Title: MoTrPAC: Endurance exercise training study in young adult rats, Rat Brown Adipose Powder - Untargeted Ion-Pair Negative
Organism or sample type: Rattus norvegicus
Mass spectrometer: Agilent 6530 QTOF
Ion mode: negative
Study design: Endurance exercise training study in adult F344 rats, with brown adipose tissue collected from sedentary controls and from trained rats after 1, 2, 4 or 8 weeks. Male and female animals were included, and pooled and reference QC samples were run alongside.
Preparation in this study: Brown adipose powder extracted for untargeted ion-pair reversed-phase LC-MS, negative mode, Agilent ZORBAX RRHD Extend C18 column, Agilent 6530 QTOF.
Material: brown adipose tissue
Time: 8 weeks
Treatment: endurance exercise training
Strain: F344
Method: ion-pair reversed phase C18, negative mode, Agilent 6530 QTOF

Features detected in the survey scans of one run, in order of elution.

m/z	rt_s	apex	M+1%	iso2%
1038.125	1031	2.5e3	-	-
781.645	1031	2.5e3	-	-
256.263	1031	2.3e3	-	-
368.242	1034	4.4e3	-	-
63.993	1034	3.7e3	-	-
1020.492	1035	2.6e3	-	-
854.583	1035	2.6e3	-	-
582.379	1035	2.4e3	-	-
409.312	1036	1.1e4	23	-
945.490	1036	5.9e3	-	-
1030.465	1036	3.4e3	43	-
889.588	1036	3.1e3	-	-
463.289	1037	1.2e4	35	-
446.331	1037	7.5e3	39	-
373.311	1037	4.3e3	-	-
410.162	1037	2.8e3	-	-
590.446	1038	1.2e4	34	9
684.396	1038	7.4e3	47	16
621.402	1038	6.2e3	35	-
706.379	1038	3.1e3	-	-
561.359	1038	2.9e3	-	-
791.520	1038	2.6e3	-	-
796.544	1038	2.3e3	-	-
401.899	1039	1.3e4	-	-
585.353	1039	4.0e3	43	-
776.558	1039	2.3e3	-	-
780.548	1040	4.9e3	-	-
477.307	1040	4.7e3	44	-
472.347	1041	1.1e4	37	-
651.381	1041	4.6e3	34	-
955.653	1041	3.2e3	-	-
742.648	1042	3.9e3	-	-
859.549	1043	7.6e3	-	-
850.537	1043	5.9e3	-	-
774.531	1043	3.9e3	-	-
878.652	1043	2.7e3	-	-
803.615	1044	3.3e3	-	-
382.258	1044	2.8e3	-	-
707.558	1044	2.4e3	-	-
379.283	1045	3.0e3	-	-
734.621	1045	3.0e3	-	-
632.396	1045	2.8e3	43	-
1018.601	1045	2.5e3	-	-
879.574	1046	8.9e3	-	-
747.567	1046	3.5e3	54	-
481.125	1046	2.4e3	-	-
848.525	1047	6.7e3	-	-
816.576	1047	4.5e3	-	-
876.600	1047	3.6e3	-	-
703.595	1047	2.9e3	-	-
839.488	1048	5.9e3	-	-
1038.019	1048	2.7e3	-	-
756.519	1049	3.6e3	-	-
837.558	1049	2.3e3	-	-
